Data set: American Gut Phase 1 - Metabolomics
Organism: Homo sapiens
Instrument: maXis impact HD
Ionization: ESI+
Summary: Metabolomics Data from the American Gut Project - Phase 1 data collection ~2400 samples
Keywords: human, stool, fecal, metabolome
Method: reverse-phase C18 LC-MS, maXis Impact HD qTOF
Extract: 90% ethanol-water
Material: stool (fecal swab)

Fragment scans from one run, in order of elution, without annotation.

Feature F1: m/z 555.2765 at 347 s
  87.0424 10
  89.0583 7
  101.0600 7
  133.0849 6
  133.1012 6
  144.0646 6
  159.1172 14
  177.1081 5
  189.1634 5
  200.1402 5
  214.1570 5
  233.2234 5
  241.1534 5
  337.1547 6
  337.2170 5
  372.2241 5
  435.2257 5
  436.2301 5
  473.3402 11
  495.2087 5
  495.2544 15
  512.3256 9
  526.2422 5
  539.4362 5
  552.3201 5
  553.2913 7
  553.3428 12
  555.2795 100

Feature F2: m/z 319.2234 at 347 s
  85.0273 9
  114.0683 10
  117.0678 7
  123.1126 20
  132.9507 7
  150.9724 6
  161.0967 13
  168.9219 8
  168.9857 9
  177.0085 9
  181.1569 9
  181.1893 8
  187.1301 5
  229.1369 7
  257.0972 6
  271.2729 7
  279.2332 8
  281.2225 8
  283.2854 7
  293.0623 7
  302.1592 9
  302.2195 6
  303.0972 11
  319.2264 100

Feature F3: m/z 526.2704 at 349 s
  93.0685 8
  95.0834 9
  105.0683 8
  119.0834 12
  121.0983 9
  133.0974 13
  139.1109 5
  147.1161 16
  175.1474 5
  203.1783 34
  204.1807 5
  263.1963 5
  285.1803 11
  343.2282 5
  345.2053 45
  346.2057 9
  349.2343 5
  403.2493 5
  405.2264 67
  406.2304 20
  411.1610 6
  463.2717 6
  464.2751 8
  465.2472 100
  466.2488 29
  523.2878 53
  524.2889 22
  526.2695 93

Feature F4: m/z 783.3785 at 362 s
  133.0983 7
  169.0969 6
  171.1356 8
  177.1147 8
  232.1304 9
  247.2025 6
  255.1752 7
  336.8659 7
  341.0649 6
  483.2853 10
  542.3286 6
  543.2919 7
  544.2914 6
  553.8673 7
  601.3306 9
  603.3179 16
  661.3604 8
  663.3336 13
  721.3812 15
  722.3808 8
  723.3526 23
  724.3701 8
  779.3990 9
  779.9468 7
  780.3914 16
  781.3040 7
  781.4008 90
  783.3796 100

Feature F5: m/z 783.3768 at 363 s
  89.0582 7
  119.0896 7
  133.0852 7
  145.0989 7
  175.1491 6
  177.1147 6
  210.1178 7
  281.2238 7
  421.2663 6
  436.2787 8
  481.2874 8
  483.2737 7
  543.2944 11
  601.3328 15
  603.3201 9
  661.3627 7
  662.3611 6
  663.3457 8
  721.3837 16
  722.3895 6
  723.3531 19
  723.4849 6
  724.3803 9
  779.3884 6
  779.4817 6
  781.3973 92
  781.5247 7
  783.3854 100

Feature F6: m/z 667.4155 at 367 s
  89.0584 94
  102.0673 25
  133.0850 86
  144.0770 24
  146.0955 18
  147.0795 18
  155.1007 17
  165.0889 29
  166.0915 16
  177.1120 72
  188.1027 20
  199.1226 14
  221.1384 25
  243.1543 13
  247.2049 24
  291.2324 32
  292.2333 14
  298.1695 14
  311.2002 21
  407.2016 18
  451.2227 14
  660.4119 16
  661.4087 14
  661.7340 23
  664.4583 15
  665.4233 52
  665.7593 33
  667.4108 100

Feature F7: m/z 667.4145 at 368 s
  85.0994 15
  89.0584 83
  121.0646 33
  124.0802 29
  133.0848 93
  144.0752 22
  155.0997 18
  165.0924 16
  166.0891 17
  177.1104 51
  190.1176 12
  199.1258 11
  221.1360 29
  232.1297 24
  247.2049 26
  254.1413 17
  265.1627 23
  276.1547 12
  291.2313 30
  333.2168 15
  407.2018 23
  451.2320 18
  495.2587 13
  660.0872 17
  661.4022 22
  665.4194 47
  665.7580 39
  667.4053 100

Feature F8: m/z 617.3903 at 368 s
  85.0996 17
  87.0427 16
  89.0588 72
  102.0664 16
  117.0898 12
  121.0631 15
  124.0801 21
  127.1466 18
  131.0686 13
  133.0851 100
  146.0934 12
  155.0992 21
  165.0904 18
  166.0909 16
  168.1054 14
  177.1104 78
  188.1015 10
  190.1191 9
  199.1245 25
  210.1162 10
  221.1380 31
  243.1513 13
  247.2044 18
  265.1631 14
  291.2310 18
  333.2185 9
  540.0065 10
  615.3771 9

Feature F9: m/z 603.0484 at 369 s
  80.0526 9
  85.0999 20
  87.0425 23
  89.0584 96
  102.0672 17
  117.0897 11
  121.0638 25
  124.0807 20
  127.1475 14
  133.0850 100
  144.0772 9
  146.0947 19
  147.0812 10
  155.0987 14
  165.0898 20
  166.0910 16
  168.1057 15
  175.0959 9
  177.1116 60
  199.1247 21
  221.1375 47
  232.1279 10
  243.1544 10
  247.2059 22
  265.1657 13
  291.2303 25
  407.2037 10
  451.2301 14

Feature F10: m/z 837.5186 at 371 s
  85.0990 5
  87.0428 6
  89.0591 33
  121.0646 4
  131.0692 6
  133.0847 48
  144.0765 9
  155.0971 5
  175.0977 5
  177.1110 20
  188.1018 5
  221.1369 9
  227.2007 45
  228.2004 6
  243.1503 6
  247.2065 17
  291.2312 17
  335.2607 4
  451.2261 5
  495.2589 6
  826.5157 6
  827.0113 6
  833.5519 6
  834.0526 5
  834.5043 7
  834.5795 21
  835.0255 100
  835.5262 91

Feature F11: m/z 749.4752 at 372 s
  85.1000 4
  87.0425 5
  89.0591 22
  121.0635 3
  124.0807 4
  127.1480 3
  131.0693 3
  133.0851 28
  144.0763 3
  155.0984 4
  165.0929 3
  175.0966 3
  177.1117 15
  199.1257 5
  221.1377 7
  227.2001 100
  228.2030 16
  243.1520 5
  247.2042 7
  265.1653 6
  291.2324 8
  551.3038 4
  729.4981 6
  730.5018 3
  746.5252 45
  746.9733 37
  747.4763 30
  747.5291 20

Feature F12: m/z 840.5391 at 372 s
  89.0582 2
  133.0845 2
  227.1982 2
  228.2033 3
  229.2055 1
  639.3527 2
  836.5820 3
  837.5049 9
  838.0046 9
  838.5085 5
  839.0099 2
  840.5386 100

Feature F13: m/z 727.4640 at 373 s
  85.1009 2
  87.0422 3
  89.0586 15
  121.0640 2
  133.0848 20
  155.0975 2
  175.0961 2
  177.1118 13
  199.1245 4
  221.1381 8
  227.2001 100
  228.2036 13
  243.1513 4
  247.2052 4
  265.1655 3
  291.2319 6
  309.1901 2
  359.2773 2
  724.9598 15
  725.4613 13
  725.9618 5

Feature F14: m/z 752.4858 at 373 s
  89.0585 2
  133.0857 3
  227.2015 2
  228.2040 2
  551.3047 3
  749.4518 6
  749.9518 5
  750.4536 3
  752.4866 100

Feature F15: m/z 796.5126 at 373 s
  133.0865 2
  227.2009 2
  228.2051 2
  595.3322 2
  792.5609 2
  793.4757 5
  793.5605 1
  793.9776 4
  794.4770 2
  796.5130 100

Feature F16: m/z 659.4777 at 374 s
  89.0586 7
  133.0854 9
  177.1112 5
  221.1389 2
  227.2003 100
  228.2038 15
  463.2522 2
  641.4478 11
  642.4515 4
  659.4778 18

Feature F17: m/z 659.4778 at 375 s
  89.0585 7
  133.0849 9
  177.1116 5
  221.1385 3
  227.2002 100
  228.2034 16
  463.2522 2
  641.4475 17
  642.4513 6
  659.4780 28

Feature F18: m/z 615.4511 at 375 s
  89.0586 5
  133.0850 7
  177.1121 4
  227.2001 100
  228.2033 16
  597.4211 14
  598.4246 5
  615.4515 16

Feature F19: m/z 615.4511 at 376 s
  89.0584 6
  133.0849 7
  177.1120 5
  227.2000 100
  228.2032 17
  597.4211 19
  598.4240 6
  615.4510 21

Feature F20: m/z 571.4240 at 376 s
  89.0587 4
  133.0852 5
  177.1111 3
  227.2002 100
  228.2036 15
  553.3948 16
  554.3982 5
  571.4241 9

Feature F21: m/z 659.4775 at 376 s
  89.0587 6
  133.0845 8
  177.1111 3
  221.1363 2
  227.2000 100
  228.2036 16
  597.4199 3
  641.4467 11
  642.4504 4
  659.4787 16

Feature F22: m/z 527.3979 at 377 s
  89.0587 3
  133.0853 4
  177.1116 3
  227.2000 100
  228.2034 15
  509.3688 17
  510.3738 5
  527.3984 6

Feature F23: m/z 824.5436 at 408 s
  255.2321 3
  256.2359 2
  257.2392 1
  595.3301 2
  820.5960 3
  824.5444 100

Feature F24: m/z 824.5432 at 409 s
  255.2298 3
  256.2353 3
  595.3312 2
  820.5924 2
  824.5445 100

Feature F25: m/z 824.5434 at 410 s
  255.2316 3
  256.2373 2
  595.3281 2
  820.5850 3
  824.5433 100

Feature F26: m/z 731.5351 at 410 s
  89.0587 6
  133.0850 8
  177.1105 2
  255.2316 100
  256.2349 19
  713.5063 9
  714.5117 3
  731.5355 20

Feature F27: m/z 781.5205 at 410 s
  779.5137 100
  781.5219 10

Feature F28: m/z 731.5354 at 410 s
  89.0584 5
  133.0851 7
  177.1112 2
  255.2315 100
  256.2355 18
  257.2380 2
  507.2783 2
  713.5048 11
  714.5110 4
  731.5350 30

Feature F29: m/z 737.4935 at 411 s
  735.4879 100
  737.4948 10

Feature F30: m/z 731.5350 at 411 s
  89.0586 5
  133.0850 7
  177.1110 2
  255.2317 100
  256.2348 16
  507.2761 2
  713.5060 7
  714.5104 2
  731.5366 20

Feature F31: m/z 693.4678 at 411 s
  691.4611 100
  693.4672 10

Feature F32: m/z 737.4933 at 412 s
  735.4875 100
  737.4939 11

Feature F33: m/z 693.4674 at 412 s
  691.4612 100
  693.4673 10

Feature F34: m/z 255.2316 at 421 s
  79.0520 7
  97.0737 9
  102.0934 9
  141.0549 10
  152.1510 11
  166.1600 10
  212.2407 11
  214.2482 10
  237.2194 7
  239.1523 9
  255.2294 100

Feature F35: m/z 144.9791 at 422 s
  121.9655 100
  123.9643 3
  131.9616 35
  144.9807 37

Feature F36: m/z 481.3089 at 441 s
  85.0991 2
  87.0428 4
  89.0595 24
  95.0836 2
  133.0854 26
  134.0884 4
  155.1007 2
  175.0961 2
  177.1134 8
  188.0981 2
  195.1240 2
  199.1244 3
  221.1363 4
  239.2371 4
  283.2623 89
  284.2670 25
  478.2848 2
  479.3389 3
  481.3073 100

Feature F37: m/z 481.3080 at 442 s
  87.0444 1
  89.0592 8
  133.0834 11
  171.1341 2
  175.0928 1
  177.1116 9
  199.1723 2
  221.1410 1
  239.2378 5
  283.2631 56
  284.2663 12
  285.2716 2
  470.3261 1
  479.3302 5
  481.3076 100

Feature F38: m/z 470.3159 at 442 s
  85.1064 4
  89.0578 10
  126.0870 2
  133.0824 5
  166.0900 9
  177.1096 7
  188.1024 3
  190.0867 3
  210.1143 3
  215.1210 4
  221.1461 4
  232.1271 5
  237.2222 4
  239.2369 9
  278.1343 2
  283.2626 100
  284.2664 23
  285.2660 4
  327.2889 4
  328.2068 2
  341.2923 3
  397.2635 5
  419.3234 2
  452.3956 2
  453.3372 3
  468.4168 3
  468.5394 3
  470.3184 33

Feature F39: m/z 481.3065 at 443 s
  87.0383 1
  89.0586 3
  100.1217 1
  111.1182 2
  117.0903 2
  124.0785 1
  133.0847 6
  144.0778 2
  171.1381 1
  177.1095 6
  199.1319 1
  199.1667 2
  221.1399 3
  227.2006 1
  239.2401 1
  255.2341 2
  256.2381 2
  257.2516 1
  283.2641 28
  284.2657 5
  285.1968 1
  285.2675 2
  327.2964 1
  351.7074 3
  413.2497 1
  470.3170 2
  479.3353 5
  481.3085 100

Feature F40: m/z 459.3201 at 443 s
  87.0366 3
  89.0587 27
  90.0666 3
  99.1161 2
  131.0693 7
  133.0833 13
  134.0879 2
  146.0958 3
  161.1134 2
  162.1419 2
  177.1107 22
  186.1330 2
  191.1796 2
  194.1427 3
  201.1160 3
  212.2364 3
  214.8020 4
  219.2116 2
  221.1440 3
  265.1655 4
  283.2044 3
  283.2621 100
  284.2690 12
  285.2686 10
  366.6902 2
  438.3301 3
  456.2609 4
  456.7882 4

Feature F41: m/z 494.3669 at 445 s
  79.0539 4
  87.0529 8
  123.1102 4
  124.0800 5
  133.0841 13
  144.1094 4
  175.1485 5
  184.1246 6
  197.1168 4
  227.1800 5
  227.2043 4
  249.1313 4
  253.1958 4
  255.2312 100
  256.2396 13
  257.2541 5
  268.0593 5
  271.2677 4
  277.1121 6
  283.2597 15
  309.2786 6
  318.0766 4
  375.3231 8
  376.2920 4
  442.2410 5
  449.3399 5
  473.3101 4
  478.3472 5

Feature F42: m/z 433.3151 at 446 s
  83.0787 2
  98.9844 19
  109.0608 4
  123.1132 3
  141.1335 5
  151.1481 4
  163.1475 5
  171.1339 2
  175.1186 4
  197.1301 2
  235.1150 3
  235.2476 3
  236.2461 4
  255.1614 3
  255.2309 100
  256.2365 22
  258.2408 3
  265.1622 2
  283.2580 13
  299.2497 3
  355.2773 7
  356.2831 8
  391.3028 2
  407.2939 3
  414.2805 3
  415.3456 2
  417.3345 2

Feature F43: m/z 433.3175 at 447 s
  95.0833 6
  98.9832 45
  136.1259 6
  137.1349 3
  151.1513 5
  154.9807 4
  211.2039 4
  227.2112 6
  233.2142 4
  239.1844 6
  255.1875 5
  255.2312 100
  256.2371 14
  257.2394 5
  267.2840 6
  283.2569 6
  297.2774 6
  315.3069 7
  355.2756 5
  422.2278 4
  430.3054 6
  430.3928 5

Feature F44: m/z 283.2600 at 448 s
  99.0961 3
  109.1032 12
  125.0946 4
  137.9545 5
  181.1639 6
  205.1889 4
  230.2272 5
  240.2324 5
  247.1558 4
  283.2617 100

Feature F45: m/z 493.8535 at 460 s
  89.0557 18
  102.0663 22
  109.1033 24
  117.0903 35
  133.0884 30
  149.1352 16
  151.1455 17
  155.0049 16
  166.0929 25
  175.1317 19
  186.0524 20
  188.0982 16
  199.1335 16
  221.1346 18
  232.1291 35
  254.1506 27
  265.1619 27
  265.2095 16
  283.2630 73
  357.3395 36
  373.2112 100
  436.3314 18
  477.3917 23
  485.8394 19
  486.1969 19
  486.3375 27
  491.3184 31
  492.3127 18

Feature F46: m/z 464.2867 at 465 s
  83.0942 18
  100.1149 18
  109.1012 31
  115.1094 20
  122.0984 29
  126.0203 28
  133.0842 20
  136.1201 22
  163.1521 27
  189.1603 21
  199.1518 21
  215.1767 20
  223.0548 20
  227.1963 44
  261.2660 23
  273.1152 30
  277.1328 26
  282.0479 25
  286.1004 23
  323.2650 23
  346.2792 35
  363.0818 20
  405.3060 100
  406.3131 41
  449.3528 21
  449.3876 19
  461.2543 19
  461.3371 20

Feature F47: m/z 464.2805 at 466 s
  99.1121 30
  120.9708 34
  122.1047 24
  165.0896 53
  175.1402 28
  177.1134 31
  196.1704 42
  200.0090 25
  223.1963 29
  225.0659 25
  227.1890 23
  239.1395 34
  251.2688 36
  260.1898 27
  276.1277 24
  297.2718 56
  309.2815 25
  311.2840 25
  341.2455 27
  342.2319 49
  345.2707 41
  405.2905 83
  406.2978 45
  426.3419 32
  447.2216 22
  461.3585 29
  462.2983 29
  464.2823 100

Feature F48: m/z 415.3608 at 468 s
  109.1010 4
  111.1157 10
  119.0703 4
  121.0975 3
  123.0791 16
  123.1122 4
  131.0798 3
  131.1737 4
  133.0791 3
  135.1189 6
  151.0748 100
  152.0779 7
  153.1613 7
  162.0648 4
  163.0694 3
  173.0963 3
  177.0909 6
  191.1095 25
  192.1073 5
  205.1196 11
  208.1739 5
  233.2269 4
  245.1892 3
  273.2245 3
  294.2492 4
  309.2809 17
  310.2763 10
  413.3072 4

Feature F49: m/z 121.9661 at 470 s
  79.7604 12
  121.9651 100

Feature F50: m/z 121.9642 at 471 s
  103.9560 7
  113.9630 5
  121.9652 100

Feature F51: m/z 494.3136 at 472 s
  85.1023 4
  87.0420 4
  89.0597 19
  111.1150 4
  121.8918 3
  123.1163 5
  133.0837 25
  134.0910 4
  142.0904 3
  165.1606 3
  171.1389 22
  172.1441 3
  177.1160 5
  199.1705 22
  210.1180 3
  227.1960 9
  265.1678 3
  267.2722 3
  283.2599 6
  297.2816 31
  298.2881 6
  311.2937 100
  312.2980 19
  313.2949 4
  415.2597 5
  492.3465 4
  492.3842 4
  494.3115 13
